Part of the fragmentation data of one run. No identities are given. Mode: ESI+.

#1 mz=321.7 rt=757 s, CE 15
84.1 <74>
87.1 <74>
97.1 <48>
111.1 <48>
112.1 <89>
113.1 <75>
159.0 <50>
173.2 <46>
202.1 <73>
203.1 <58>
238.1 <91>
263.6 <100>
268.7 <48>
283.1 <46>

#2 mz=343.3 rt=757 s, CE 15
87.1 <33>
111.1 <41>
113.1 <100>
130.1 <96>
151.1 <69>
165.1 <41>
173.2 <54>
182.2 <27>
190.2 <36>
280.1 <63>
313.7 <27>
328.1 <55>
328.2 <62>
343.3 <29>

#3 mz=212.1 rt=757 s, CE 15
79.0 <100>
81.0 <16>
111.1 <19>
112.1 <21>
115.0 <49>
133.1 <24>
152.1 <18>
157.0 <98>
158.1 <36>
159.0 <26>
176.1 <16>
196.0 <19>

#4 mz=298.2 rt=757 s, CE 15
100.1 <27>
112.1 <28>
113.1 <67>
118.1 <34>
127.1 <29>
132.1 <29>
159.7 <40>
170.1 <28>
202.1 <100>
216.2 <35>
216.9 <37>
238.1 <88>
281.1 <76>
298.2 <39>

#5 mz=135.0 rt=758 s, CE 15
50.4 <50>
64.7 <100>
66.5 <58>
81.8 <78>
83.3 <88>
84.4 <92>
87.9 <64>
96.8 <96>
106.0 <48>
107.5 <82>
114.1 <60>
119.8 <72>
122.1 <64>
135.0 <52>

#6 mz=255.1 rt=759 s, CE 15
70.1 <31>
100.1 <35>
112.1 <52>
113.1 <25>
138.9 <43>
139.9 <26>
157.0 <91>
202.1 <74>
223.1 <24>
227.1 <24>
238.1 <100>
239.1 <22>
239.1 <33>
255.1 <30>

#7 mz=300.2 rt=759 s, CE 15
79.0 <29>
81.5 <28>
84.1 <33>
87.1 <49>
88.1 <35>
113.1 <100>
143.1 <27>
156.1 <58>
156.5 <22>
160.9 <38>
173.2 <67>
240.1 <29>
260.3 <22>
282.1 <44>

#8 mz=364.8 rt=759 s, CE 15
97.1 <39>
113.1 <73>
138.9 <44>
190.1 <66>
202.1 <48>
209.0 <34>
228.2 <84>
238.1 <47>
259.3 <39>
277.7 <44>
281.1 <42>
287.2 <36>
302.8 <45>
311.9 <100>

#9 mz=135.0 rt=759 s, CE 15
79.0 <100>
125.4 <95>

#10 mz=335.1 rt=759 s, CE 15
117.0 <21>
123.0 <25>
137.0 <17>
138.9 <100>
157.0 <48>
159.0 <38>
165.0 <26>
175.0 <24>
177.0 <21>
195.0 <19>
219.0 <56>
221.0 <23>
261.1 <61>
321.1 <19>

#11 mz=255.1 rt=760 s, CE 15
71.1 <26>
79.0 <100>
113.1 <53>
138.9 <94>
158.1 <52>
171.2 <24>
194.1 <28>
202.1 <76>
216.2 <42>
238.1 <52>
238.1 <63>
239.1 <38>
241.7 <31>
255.1 <25>

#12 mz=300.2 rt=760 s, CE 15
82.1 <48>
84.1 <100>
101.0 <48>
104.9 <54>
135.0 <43>
139.1 <45>
156.1 <65>
160.0 <36>
182.2 <44>
191.0 <49>
202.1 <51>
204.2 <42>
219.0 <44>
286.0 <61>

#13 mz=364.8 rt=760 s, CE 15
113.1 <51>
113.1 <35>
130.1 <70>
132.0 <33>
143.1 <31>
156.1 <76>
157.1 <46>
173.2 <100>
219.0 <39>
249.0 <31>
261.2 <43>
308.1 <89>
326.7 <30>
327.7 <64>

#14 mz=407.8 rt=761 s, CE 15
60.6 <33>
116.5 <32>
125.1 <37>
162.8 <26>
176.6 <27>
238.1 <58>
248.3 <45>
251.0 <58>
317.0 <52>
324.7 <26>
350.5 <38>
367.8 <34>
391.2 <43>
407.8 <100>

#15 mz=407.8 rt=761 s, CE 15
85.1 <43>
97.1 <44>
110.6 <44>
113.1 <100>
156.1 <73>
202.1 <55>
228.2 <43>
257.5 <66>
260.2 <68>
261.0 <85>
281.1 <60>
304.7 <97>
366.4 <44>
393.1 <56>

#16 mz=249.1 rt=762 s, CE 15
79.9 <70>
81.7 <52>
93.1 <45>
117.3 <59>
124.0 <50>
124.1 <60>
127.2 <70>
159.6 <76>
176.4 <62>
207.8 <59>
233.3 <83>
244.6 <53>
249.1 <100>
249.1 <49>

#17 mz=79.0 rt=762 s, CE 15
67.6 <94>
75.7 <100>

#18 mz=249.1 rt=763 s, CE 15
70.1 <38>
125.9 <61>
138.9 <17>
147.0 <17>
149.1 <33>
182.5 <26>
249.1 <100>

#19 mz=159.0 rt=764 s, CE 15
55.5 <78>
64.1 <68>
103.0 <51>
113.0 <45>
115.0 <67>
117.0 <100>
117.0 <42>
122.4 <54>
128.6 <59>
129.0 <71>
131.0 <59>
135.0 <40>
140.1 <37>
152.3 <52>

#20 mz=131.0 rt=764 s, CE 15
63.0 <85>
63.0 <68>
84.7 <100>
108.8 <29>

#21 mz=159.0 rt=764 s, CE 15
79.0 <28>
81.1 <16>
87.0 <30>
97.2 <28>
102.0 <24>
115.0 <19>
117.0 <32>
117.0 <16>
131.0 <34>
131.0 <15>
134.0 <18>
146.9 <14>
147.2 <28>
159.0 <100>

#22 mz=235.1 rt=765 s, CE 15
131.0 <30>
138.9 <100>
140.9 <12>
144.6 <15>
157.0 <41>
161.0 <14>
161.1 <14>
163.0 <13>
177.0 <24>
183.0 <15>
185.0 <21>
195.0 <16>
217.0 <16>
235.1 <38>

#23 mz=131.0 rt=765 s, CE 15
113.0 <100>

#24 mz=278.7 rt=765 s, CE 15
55.7 <46>
56.9 <53>
97.1 <100>
123.5 <66>
138.9 <47>
166.9 <48>
180.7 <44>
196.4 <58>
202.0 <60>
226.1 <87>
236.8 <72>
238.1 <71>
251.3 <53>
253.8 <60>

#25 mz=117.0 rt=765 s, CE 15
74.2 <100>

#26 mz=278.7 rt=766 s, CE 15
70.1 <78>
83.1 <54>
89.0 <54>
99.1 <54>
131.1 <52>
143.1 <63>
143.1 <76>
144.2 <59>
183.6 <67>
191.0 <100>
202.1 <71>
219.6 <57>
245.1 <91>
261.1 <51>

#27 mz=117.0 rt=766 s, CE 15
62.0 <100>

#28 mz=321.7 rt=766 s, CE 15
60.8 <24>
88.1 <22>
113.1 <100>
189.9 <26>
202.1 <23>
230.7 <55>
237.7 <35>
239.7 <23>
243.7 <41>
259.3 <86>
260.8 <28>
261.1 <44>
278.1 <34>
308.2 <24>

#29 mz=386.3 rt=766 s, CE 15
70.1 <58>
84.1 <59>
84.7 <78>
113.1 <100>
117.7 <97>
119.4 <61>
130.1 <63>
198.9 <74>
218.9 <64>
220.9 <64>
282.1 <71>
327.2 <75>
344.5 <86>
386.3 <72>

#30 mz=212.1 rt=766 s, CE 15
75.0 <23>
79.0 <24>
81.1 <24>
92.1 <100>
97.1 <20>
100.0 <33>
111.0 <45>
114.1 <38>
131.0 <49>
148.7 <24>
157.0 <61>
159.0 <43>
172.1 <39>
200.0 <27>

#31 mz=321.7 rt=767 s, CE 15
114.1 <71>
123.1 <54>
130.1 <42>
156.1 <57>
160.0 <40>
192.1 <37>
213.2 <58>
238.1 <47>
245.0 <49>
259.3 <40>
279.1 <53>
288.2 <81>
305.1 <42>
307.2 <100>

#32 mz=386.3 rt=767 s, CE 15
113.1 <100>
114.1 <43>
124.1 <48>
129.4 <47>
156.1 <42>
157.0 <42>
162.1 <41>
181.6 <42>
227.2 <88>
259.3 <58>
317.3 <59>
334.1 <75>
348.6 <56>
386.3 <44>

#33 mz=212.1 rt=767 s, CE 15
66.0 <52>
79.0 <100>
109.1 <25>
115.0 <44>
117.0 <17>
146.1 <24>
147.0 <19>
194.1 <52>
195.8 <23>
198.1 <38>

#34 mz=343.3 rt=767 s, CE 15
54.1 <73>
79.4 <62>
82.0 <58>
97.1 <56>
120.5 <76>
127.1 <76>
151.1 <86>
176.7 <56>
201.1 <63>
202.1 <94>
240.2 <69>
253.0 <60>
283.1 <84>
304.2 <100>

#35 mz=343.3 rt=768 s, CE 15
87.1 <30>
100.1 <32>
113.1 <54>
114.7 <34>
143.1 <40>
156.1 <100>
198.1 <34>
241.2 <39>
261.7 <33>
282.1 <40>
296.2 <30>
297.9 <29>
329.7 <29>
343.3 <47>

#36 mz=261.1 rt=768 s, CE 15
54.2 <91>
80.0 <64>
97.6 <64>
112.3 <75>
120.1 <65>
129.0 <58>
138.9 <76>
163.9 <89>
185.0 <71>
196.5 <71>
214.8 <67>
215.5 <71>
226.8 <64>
261.1 <100>

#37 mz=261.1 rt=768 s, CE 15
79.0 <54>
83.4 <39>
110.3 <100>
110.8 <29>
112.1 <45>
123.0 <57>
124.9 <36>
141.4 <35>
147.0 <51>
160.0 <41>
162.9 <63>
201.0 <43>
202.0 <30>
203.0 <28>

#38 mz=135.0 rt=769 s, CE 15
55.1 <55>
57.1 <44>
74.6 <52>
81.7 <74>
81.9 <66>
96.7 <40>
101.4 <81>
101.9 <32>
105.0 <100>
110.5 <42>
121.0 <61>
130.3 <55>
133.3 <37>
135.0 <40>

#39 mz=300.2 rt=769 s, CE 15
79.0 <47>
87.1 <42>
113.1 <53>
147.0 <48>
149.6 <51>
156.1 <78>
158.1 <80>
161.1 <32>
163.0 <62>
176.7 <100>
202.1 <51>
238.1 <39>
241.2 <42>
243.2 <36>

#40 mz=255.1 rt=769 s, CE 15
79.0 <38>
79.1 <13>
124.1 <19>
128.1 <15>
138.9 <37>
146.7 <20>
157.0 <22>
166.9 <14>
176.1 <20>
176.1 <17>
198.1 <16>
202.1 <100>
238.1 <57>
255.1 <26>

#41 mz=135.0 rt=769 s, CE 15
52.1 <100>
105.0 <57>

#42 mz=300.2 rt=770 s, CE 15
83.1 <38>
86.1 <24>
113.1 <100>
128.1 <35>
129.9 <31>
147.2 <23>
178.1 <91>
201.1 <24>
203.1 <57>
238.1 <36>
238.1 <89>
238.1 <26>
261.1 <24>
274.2 <60>

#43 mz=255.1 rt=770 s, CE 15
81.0 <23>
113.1 <40>
117.0 <22>
117.1 <34>
118.1 <24>
139.0 <59>
139.9 <24>
157.0 <52>
158.1 <44>
160.0 <28>
176.1 <30>
202.1 <100>
221.3 <27>
238.1 <92>

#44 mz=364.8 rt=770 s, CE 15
55.4 <88>
61.0 <100>
76.0 <66>
94.3 <81>
96.0 <89>
113.1 <95>
141.3 <66>
153.0 <81>
156.1 <67>
185.1 <96>
224.1 <89>
269.0 <65>
307.2 <80>
345.3 <66>

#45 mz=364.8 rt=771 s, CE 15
84.1 <59>
90.3 <70>
113.1 <100>
130.1 <58>
183.0 <38>
199.2 <45>
238.1 <54>
238.1 <44>
261.1 <52>
281.1 <38>
281.1 <63>
317.3 <39>
332.5 <48>
338.6 <40>

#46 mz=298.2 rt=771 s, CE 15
52.6 <26>
53.3 <40>
86.1 <23>
109.3 <25>
113.1 <70>
121.6 <45>
143.1 <24>
158.1 <43>
202.1 <100>
237.8 <34>
238.1 <53>
239.1 <67>
244.1 <37>
292.7 <27>

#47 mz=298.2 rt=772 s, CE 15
86.1 <39>
98.1 <32>
113.1 <45>
141.0 <27>
157.6 <26>
170.1 <34>
191.0 <27>
199.2 <32>
200.1 <35>
202.1 <56>
230.2 <41>
238.1 <100>
251.6 <26>
272.3 <37>

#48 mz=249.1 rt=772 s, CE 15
54.3 <48>
54.4 <75>
55.5 <54>
62.7 <42>
98.9 <47>
115.0 <72>
134.1 <65>
135.6 <47>
138.1 <77>
140.3 <52>
143.6 <60>
177.7 <47>
187.5 <100>
233.7 <48>

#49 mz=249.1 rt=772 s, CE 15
113.5 <100>
115.1 <66>
131.1 <55>
249.1 <66>

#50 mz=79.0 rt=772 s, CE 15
59.5 <100>

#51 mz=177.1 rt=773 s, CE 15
62.2 <25>
63.0 <26>
63.7 <28>
79.0 <100>
105.0 <26>
106.8 <36>
111.0 <37>
115.9 <31>
116.4 <26>
117.0 <66>
122.5 <65>
155.5 <35>
159.0 <44>
159.5 <26>

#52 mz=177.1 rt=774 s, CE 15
76.2 <57>
79.0 <100>
80.0 <29>
87.0 <41>
89.0 <47>
105.0 <35>
112.4 <37>
117.0 <32>
129.0 <69>
135.0 <99>
141.0 <57>
159.0 <92>
159.0 <58>
161.0 <34>

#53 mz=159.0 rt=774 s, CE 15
63.0 <43>
79.0 <29>
97.0 <33>
98.2 <29>
105.8 <28>
107.6 <26>
119.0 <53>
123.9 <38>
128.0 <26>
131.0 <26>
132.5 <32>
146.1 <100>
155.3 <28>
159.0 <32>

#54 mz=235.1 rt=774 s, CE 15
75.8 <31>
87.2 <30>
113.1 <31>
131.0 <36>
138.9 <100>
140.9 <31>
141.0 <29>
156.1 <37>
157.0 <58>
165.0 <35>
191.0 <42>
219.0 <49>
230.6 <43>
235.1 <54>

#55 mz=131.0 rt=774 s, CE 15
79.0 <79>
108.8 <100>
113.0 <79>

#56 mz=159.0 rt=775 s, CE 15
63.0 <33>
72.0 <30>
74.1 <27>
83.1 <74>
87.0 <31>
87.0 <29>
90.0 <32>
100.0 <31>
103.7 <30>
116.5 <28>
117.0 <100>
129.0 <52>
131.0 <47>
141.0 <34>

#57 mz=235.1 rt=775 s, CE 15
104.9 <22>
113.1 <26>
113.9 <22>
115.0 <19>
123.0 <24>
124.8 <23>
138.9 <100>
147.2 <17>
159.0 <22>
166.0 <18>
175.0 <18>
175.0 <19>
187.1 <33>
235.1 <50>

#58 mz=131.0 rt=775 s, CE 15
50.1 <100>
67.5 <48>
87.0 <57>
113.0 <33>

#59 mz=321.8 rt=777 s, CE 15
97.1 <22>
105.7 <13>
106.0 <13>
113.1 <100>
115.0 <13>
120.7 <13>
135.0 <15>
144.9 <13>
203.8 <19>
214.1 <24>
219.2 <19>
230.8 <19>
269.8 <15>
307.2 <13>

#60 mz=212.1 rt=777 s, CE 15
77.0 <47>
77.4 <44>
79.0 <59>
85.1 <52>
113.1 <66>
119.1 <94>
130.0 <100>
132.5 <59>
134.0 <66>
139.0 <66>
159.0 <72>
160.0 <91>
188.8 <56>
195.0 <62>

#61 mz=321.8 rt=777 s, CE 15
79.0 <45>
97.1 <49>
110.1 <24>
113.1 <100>
125.1 <27>
136.0 <56>
142.1 <27>
169.1 <23>
231.5 <28>
245.4 <32>
248.9 <28>
280.1 <24>
296.1 <54>
307.2 <51>

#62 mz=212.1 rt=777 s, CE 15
63.0 <38>
80.0 <100>
81.0 <93>
91.4 <40>
125.0 <36>
126.0 <93>
126.1 <81>
133.1 <43>
147.0 <36>
149.0 <38>
157.0 <71>
176.1 <49>
197.0 <67>
202.1 <43>

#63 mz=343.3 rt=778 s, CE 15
66.7 <59>
82.1 <68>
113.1 <100>
123.1 <64>
123.5 <60>
145.0 <95>
162.1 <59>
236.2 <79>
242.2 <93>
244.7 <67>
256.3 <55>
307.2 <86>
318.0 <60>
318.1 <59>

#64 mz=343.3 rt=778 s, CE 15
113.1 <68>
123.1 <100>
143.1 <81>
151.1 <70>
161.1 <64>
178.2 <78>
188.6 <49>
202.1 <56>
204.1 <71>
238.1 <50>
287.7 <67>
297.2 <70>
324.2 <64>
327.6 <86>

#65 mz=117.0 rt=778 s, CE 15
53.7 <53>
54.9 <72>
58.3 <77>
71.5 <54>
72.9 <100>
79.2 <97>
84.8 <44>
89.8 <36>
90.9 <92>
92.9 <36>
95.9 <44>
106.2 <97>
112.7 <53>

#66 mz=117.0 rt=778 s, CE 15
51.2 <100>

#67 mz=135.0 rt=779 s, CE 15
58.4 <60>
60.5 <29>
61.2 <33>
63.8 <65>
69.3 <40>
72.9 <53>
97.7 <85>
101.4 <97>
109.1 <51>
114.5 <28>
116.9 <100>
126.1 <46>
130.0 <53>
135.0 <57>

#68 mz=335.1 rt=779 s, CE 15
104.9 <13>
123.0 <58>
125.1 <15>
138.9 <100>
157.0 <28>
163.0 <36>
181.0 <11>
191.0 <13>
203.0 <14>
203.0 <10>
205.0 <19>
219.0 <28>
261.1 <29>
321.1 <12>

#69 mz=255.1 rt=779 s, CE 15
79.0 <20>
101.5 <17>
112.1 <12>
113.1 <19>
138.9 <19>
140.6 <29>
157.0 <23>
160.0 <14>
202.1 <100>
230.2 <14>
238.1 <39>
239.1 <23>
255.1 <14>
255.2 <12>

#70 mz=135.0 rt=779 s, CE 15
79.0 <100>
107.0 <64>
110.7 <22>
135.0 <34>

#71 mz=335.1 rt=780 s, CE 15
79.1 <34>
123.0 <87>
138.9 <100>
141.0 <45>
157.0 <53>
159.0 <55>
177.0 <37>
191.0 <73>
202.9 <39>
219.0 <71>
221.0 <35>
261.1 <51>
321.1 <45>
335.1 <31>

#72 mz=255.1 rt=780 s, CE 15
82.1 <85>
98.1 <40>
99.1 <36>
126.1 <43>
158.1 <56>
176.1 <64>
186.2 <53>
191.8 <42>
195.0 <43>
202.1 <90>
203.1 <79>
238.1 <83>
241.1 <38>
255.1 <100>

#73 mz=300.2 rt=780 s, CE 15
71.1 <80>
87.1 <58>
96.6 <44>
107.4 <100>
112.1 <71>
113.1 <46>
160.0 <75>
175.1 <48>
176.1 <54>
189.2 <68>
218.0 <67>
227.6 <65>
276.4 <60>
283.1 <58>

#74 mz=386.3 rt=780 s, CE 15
113.1 <100>
125.1 <54>
139.5 <36>
163.6 <59>
199.2 <83>
203.1 <40>
220.9 <70>
220.9 <84>
260.3 <50>
281.1 <48>
290.1 <42>
293.0 <45>
351.2 <51>
365.0 <35>

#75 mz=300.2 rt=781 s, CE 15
70.1 <46>
99.1 <19>
113.1 <100>
119.6 <37>
125.1 <15>
138.9 <25>
147.2 <16>
170.1 <14>
193.3 <19>
204.1 <18>
219.0 <14>
238.1 <36>
281.1 <14>
281.2 <14>

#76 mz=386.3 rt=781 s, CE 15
96.1 <51>
113.1 <100>
138.9 <51>
147.0 <50>
147.1 <50>
202.1 <51>
207.6 <80>
220.9 <65>
247.1 <56>
260.2 <49>
285.3 <51>
327.7 <99>
360.2 <45>
370.1 <51>

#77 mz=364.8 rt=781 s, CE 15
65.7 <44>
67.6 <25>
108.2 <31>
113.1 <28>
116.2 <24>
156.1 <25>
157.8 <24>
169.2 <38>
170.6 <24>
202.4 <22>
267.0 <38>
280.1 <32>
298.2 <26>
307.2 <100>

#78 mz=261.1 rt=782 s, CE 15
101.8 <45>
107.0 <100>
117.0 <54>
124.0 <64>
127.0 <41>
139.9 <70>
157.3 <61>
171.3 <62>
179.1 <55>
193.9 <48>
201.0 <64>
202.1 <54>
228.1 <57>
245.1 <57>

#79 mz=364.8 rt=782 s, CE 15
113.1 <100>
114.1 <25>
114.1 <39>
130.1 <54>
138.1 <37>
143.1 <32>
222.5 <26>
278.1 <30>
279.1 <49>
281.1 <47>
286.3 <29>
307.7 <54>
314.2 <26>
339.3 <26>

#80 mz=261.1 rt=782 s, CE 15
71.1 <78>
79.0 <55>
95.1 <39>
104.9 <35>
107.0 <35>
113.1 <37>
121.0 <55>
125.3 <31>
135.0 <100>
138.9 <39>
147.0 <63>
163.0 <92>
166.0 <57>
175.0 <29>

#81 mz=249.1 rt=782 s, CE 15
77.2 <37>
80.8 <45>
91.8 <39>
108.3 <34>
112.1 <61>
113.1 <49>
138.5 <35>
171.7 <73>
181.9 <41>
188.3 <100>
205.0 <54>
220.4 <36>
229.7 <42>
249.1 <50>

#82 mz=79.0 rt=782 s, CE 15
55.5 <100>

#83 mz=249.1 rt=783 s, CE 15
79.2 <34>
96.6 <30>
113.1 <32>
147.2 <55>
174.0 <51>
183.2 <45>
199.0 <51>
219.4 <96>
221.0 <34>
223.3 <49>
243.8 <34>
249.1 <100>

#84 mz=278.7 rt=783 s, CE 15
98.3 <46>
104.0 <53>
127.6 <48>
140.9 <47>
167.7 <100>
183.2 <73>
189.1 <58>
202.1 <58>
213.4 <44>
220.7 <77>
229.3 <53>
244.1 <57>
250.8 <87>
257.3 <54>

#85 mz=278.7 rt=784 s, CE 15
51.0 <60>
100.1 <72>
113.1 <70>
134.0 <81>
135.0 <81>
138.9 <100>
141.0 <58>
156.1 <68>
167.0 <55>
187.1 <55>
202.0 <57>
212.2 <55>
238.1 <84>
272.1 <57>

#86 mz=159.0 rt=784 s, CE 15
53.7 <48>
62.1 <37>
62.6 <80>
75.4 <56>
90.8 <35>
97.6 <51>
99.2 <56>
106.3 <42>
115.0 <37>
116.8 <56>
122.3 <53>
129.0 <40>
133.0 <44>
159.0 <100>

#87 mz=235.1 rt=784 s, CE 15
91.9 <39>
109.8 <17>
112.0 <28>
113.1 <21>
123.0 <18>
135.0 <14>
138.9 <100>
157.0 <38>
157.0 <15>
165.0 <13>
202.1 <17>
208.9 <16>
220.0 <16>
235.0 <55>

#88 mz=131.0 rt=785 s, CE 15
79.0 <92>
105.0 <100>
117.1 <49>
118.1 <37>
127.9 <34>

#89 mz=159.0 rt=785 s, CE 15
87.0 <38>
87.0 <100>
88.0 <25>
89.0 <68>
101.0 <48>
104.0 <52>
105.0 <52>
113.0 <38>
115.0 <37>
117.0 <47>
117.1 <34>
129.0 <44>
141.0 <90>
159.0 <52>

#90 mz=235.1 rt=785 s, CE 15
100.1 <42>
120.9 <48>
138.9 <73>
140.0 <60>
157.0 <46>
163.0 <36>
164.1 <73>
175.0 <38>
180.1 <31>
183.0 <34>
195.0 <31>
202.1 <30>
217.0 <30>
235.1 <100>

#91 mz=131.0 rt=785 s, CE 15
68.8 <73>
78.1 <34>
79.0 <30>
104.1 <100>

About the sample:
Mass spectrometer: Waters SYNAPT G2-S
